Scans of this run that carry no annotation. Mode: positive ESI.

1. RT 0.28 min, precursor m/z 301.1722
m/z 80.9480 intensité 18
m/z 96.9218 intensité 35
m/z 125.0209 intensité 28
m/z 140.0682 intensité 100
m/z 164.9205 intensité 18
m/z 176.0656 intensité 14
m/z 182.0789 intensité 19
m/z 184.0944 intensité 48
m/z 185.9597 intensité 20
m/z 191.0401 intensité 14

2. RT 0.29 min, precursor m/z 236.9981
m/z 62.9821 intensité 16
m/z 80.9480 intensité 12
m/z 103.0130 intensité 24
m/z 120.0034 intensité 14
m/z 132.9872 intensité 100
m/z 147.0027 intensité 13
m/z 169.9858 intensité 24
m/z 177.0246 intensité 14
m/z 177.0605 intensité 17
m/z 236.9982 intensité 28

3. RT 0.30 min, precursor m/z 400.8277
m/z 80.9480 intensité 16
m/z 96.9218 intensité 18
m/z 98.9189 intensité 11
m/z 104.9923 intensité 13
m/z 162.0139 intensité 13
m/z 162.0502 intensité 100
m/z 164.0292 intensité 15
m/z 164.9196 intensité 12
m/z 169.9858 intensité 58
m/z 226.0450 intensité 25

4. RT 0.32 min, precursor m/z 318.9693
m/z 80.9480 intensité 90
m/z 138.9065 intensité 24
m/z 154.9691 intensité 5
m/z 203.0152 intensité 8
m/z 203.0526 intensité 100
m/z 204.0562 intensité 3
m/z 212.9722 intensité 5

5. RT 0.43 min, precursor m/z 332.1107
m/z 135.0029 intensité 38
m/z 149.0599 intensité 43
m/z 159.0054 intensité 29
m/z 186.0795 intensité 36
m/z 204.0912 intensité 90
m/z 212.0686 intensité 100
m/z 228.0907 intensité 13
m/z 230.0707 intensité 23
m/z 272.0797 intensité 23
m/z 332.1101 intensité 35

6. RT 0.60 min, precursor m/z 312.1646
m/z 66.9836 intensité 5
m/z 84.0443 intensité 5
m/z 84.9598 intensité 6
m/z 136.0757 intensité 23
m/z 165.0547 intensité 25
m/z 180.0878 intensité 100
m/z 182.0814 intensité 22
m/z 213.2055 intensité 4
m/z 288.9275 intensité 8

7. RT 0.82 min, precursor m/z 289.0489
m/z 56.9653 intensité 6
m/z 84.9598 intensité 5
m/z 174.0223 intensité 5
m/z 192.0332 intensité 12
m/z 215.0486 intensité 8
m/z 217.0650 intensité 20
m/z 235.0758 intensité 13
m/z 243.0447 intensité 9
m/z 261.0544 intensité 100
m/z 279.0646 intensité 38

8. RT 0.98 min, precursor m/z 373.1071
m/z 56.9653 intensité 3
m/z 192.0332 intensité 10
m/z 215.0493 intensité 4
m/z 217.0645 intensité 19
m/z 235.0758 intensité 8
m/z 243.0447 intensité 6
m/z 261.0544 intensité 100
m/z 262.0581 intensité 8
m/z 279.0650 intensité 36
m/z 363.0197 intensité 3

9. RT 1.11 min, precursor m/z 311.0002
m/z 178.0174 intensité 19
m/z 180.0330 intensité 17
m/z 196.0282 intensité 20
m/z 198.0440 intensité 6
m/z 206.0126 intensité 20
m/z 224.0230 intensité 94
m/z 242.0336 intensité 24
m/z 287.9839 intensité 100
m/z 288.9278 intensité 7
m/z 305.9952 intensité 40

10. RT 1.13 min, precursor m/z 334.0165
m/z 56.9653 intensité 4
m/z 178.0177 intensité 18
m/z 180.0328 intensité 12
m/z 196.0280 intensité 17
m/z 198.0430 intensité 19
m/z 206.0126 intensité 18
m/z 224.0231 intensité 70
m/z 242.0334 intensité 16
m/z 287.9843 intensité 100
m/z 305.9943 intensité 31

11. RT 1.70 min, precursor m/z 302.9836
m/z 67.0703 intensité 4
m/z 205.0176 intensité 22
m/z 220.2319 intensité 5
m/z 223.0277 intensité 100
m/z 241.0376 intensité 50
m/z 241.7365 intensité 5
m/z 274.9082 intensité 5
m/z 302.9833 intensité 22

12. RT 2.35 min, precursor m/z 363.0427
m/z 84.9597 intensité 7
m/z 180.0439 intensité 9
m/z 186.0524 intensité 9
m/z 208.0394 intensité 26
m/z 226.0502 intensité 12
m/z 317.0368 intensité 7
m/z 335.0479 intensité 34
m/z 353.0592 intensité 100
m/z 354.0626 intensité 7
m/z 363.0433 intensité 54

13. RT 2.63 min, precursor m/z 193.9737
m/z 58.0656 intensité 35
m/z 107.0489 intensité 4
m/z 135.0440 intensité 100
m/z 170.9731 intensité 3

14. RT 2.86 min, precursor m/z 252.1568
m/z 59.0497 intensité 5
m/z 99.9872 intensité 3
m/z 100.0251 intensité 3
m/z 165.0067 intensité 3
m/z 200.9200 intensité 3
m/z 210.9503 intensité 13
m/z 218.9297 intensité 3
m/z 228.9138 intensité 4
m/z 228.9615 intensité 3
m/z 252.1568 intensité 100

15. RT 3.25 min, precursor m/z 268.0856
m/z 69.0339 intensité 4
m/z 84.9596 intensité 3
m/z 95.0854 intensité 4
m/z 145.0502 intensité 3
m/z 171.0337 intensité 4
m/z 189.0435 intensité 3
m/z 209.1168 intensité 9
m/z 227.0596 intensité 39
m/z 245.0696 intensité 100
m/z 263.0800 intensité 43

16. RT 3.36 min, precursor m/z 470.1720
m/z 86.0965 intensité 4
m/z 134.9987 intensité 5
m/z 191.0489 intensité 31
m/z 192.0564 intensité 21
m/z 298.1404 intensité 8
m/z 367.1092 intensité 16
m/z 383.1037 intensité 100
m/z 384.1077 intensité 11
m/z 396.1350 intensité 13
m/z 470.1719 intensité 8

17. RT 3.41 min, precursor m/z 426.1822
m/z 101.0402 intensité 3
m/z 191.0490 intensité 13
m/z 192.0567 intensité 37
m/z 232.9280 intensité 8
m/z 318.7805 intensité 4
m/z 323.0396 intensité 7
m/z 339.1140 intensité 100
m/z 340.1174 intensité 14
m/z 352.1481 intensité 24

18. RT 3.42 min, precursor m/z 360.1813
m/z 163.0755 intensité 18
m/z 195.1591 intensité 15
m/z 202.1066 intensité 15
m/z 206.9291 intensité 18
m/z 224.1045 intensité 15
m/z 245.1182 intensité 18
m/z 281.0794 intensité 23
m/z 299.0576 intensité 100
m/z 317.0712 intensité 78
m/z 327.8857 intensité 16

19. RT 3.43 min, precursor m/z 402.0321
m/z 299.0586 intensité 14
m/z 317.0705 intensité 11
m/z 361.0056 intensité 19
m/z 379.0162 intensité 100
m/z 380.0201 intensité 7
m/z 397.0271 intensité 7

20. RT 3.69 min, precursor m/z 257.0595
m/z 56.9653 intensité 8
m/z 119.0494 intensité 4
m/z 140.0682 intensité 22
m/z 193.0169 intensité 9
m/z 211.0279 intensité 100
m/z 212.0313 intensité 4
m/z 229.0385 intensité 54
m/z 232.9288 intensité 4
m/z 234.0439 intensité 5

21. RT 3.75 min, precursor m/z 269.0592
m/z 56.9653 intensité 4
m/z 71.0861 intensité 3
m/z 121.1010 intensité 3
m/z 246.0437 intensité 100
m/z 247.0477 intensité 3
m/z 264.0538 intensité 34

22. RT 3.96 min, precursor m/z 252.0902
m/z 56.9653 intensité 4
m/z 117.9976 intensité 3
m/z 123.0417 intensité 3
m/z 203.0956 intensité 34
m/z 210.9496 intensité 3
m/z 221.1064 intensité 17
m/z 229.0744 intensité 46
m/z 247.0851 intensité 100

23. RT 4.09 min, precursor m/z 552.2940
m/z 86.0964 intensité 24
m/z 104.1071 intensité 100
m/z 184.0734 intensité 90
m/z 311.2539 intensité 7
m/z 552.2994 intensité 17

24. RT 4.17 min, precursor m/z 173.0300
m/z 99.0033 intensité 9
m/z 122.0192 intensité 56
m/z 125.9610 intensité 3
m/z 130.0395 intensité 4
m/z 130.9665 intensité 4
m/z 132.0036 intensité 17
m/z 148.9771 intensité 12
m/z 149.9405 intensité 5
m/z 150.0143 intensité 100

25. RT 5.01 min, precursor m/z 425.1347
m/z 87.0977 intensité 2
m/z 90.9766 intensité 26
m/z 96.9566 intensité 3
m/z 220.9348 intensité 19
m/z 281.1787 intensité 3
m/z 288.9213 intensité 13
m/z 316.1814 intensité 3
m/z 355.2654 intensité 3
m/z 386.3370 intensité 3
m/z 425.1357 intensité 100

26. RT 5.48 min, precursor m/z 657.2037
m/z 498.1502 intensité 4
m/z 557.1638 intensité 27
m/z 558.1666 intensité 5
m/z 616.1771 intensité 100
m/z 617.1796 intensité 19

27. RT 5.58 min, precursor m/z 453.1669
m/z 104.1069 intensité 12
m/z 140.0676 intensité 3
m/z 453.1672 intensité 100

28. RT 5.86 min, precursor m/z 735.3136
m/z 86.0964 intensité 8
m/z 184.0733 intensité 37
m/z 379.1516 intensité 100
m/z 380.1555 intensité 12

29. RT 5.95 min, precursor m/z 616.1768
m/z 86.0963 intensité 2
m/z 104.1070 intensité 10
m/z 146.9821 intensité 2
m/z 184.0737 intensité 2
m/z 313.2731 intensité 11
m/z 338.2786 intensité 2
m/z 498.1492 intensité 13
m/z 557.1635 intensité 51
m/z 558.1678 intensité 10
m/z 616.1766 intensité 100

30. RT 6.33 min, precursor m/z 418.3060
m/z 90.0549 intensité 24
m/z 132.0767 intensité 100
m/z 418.3062 intensité 22
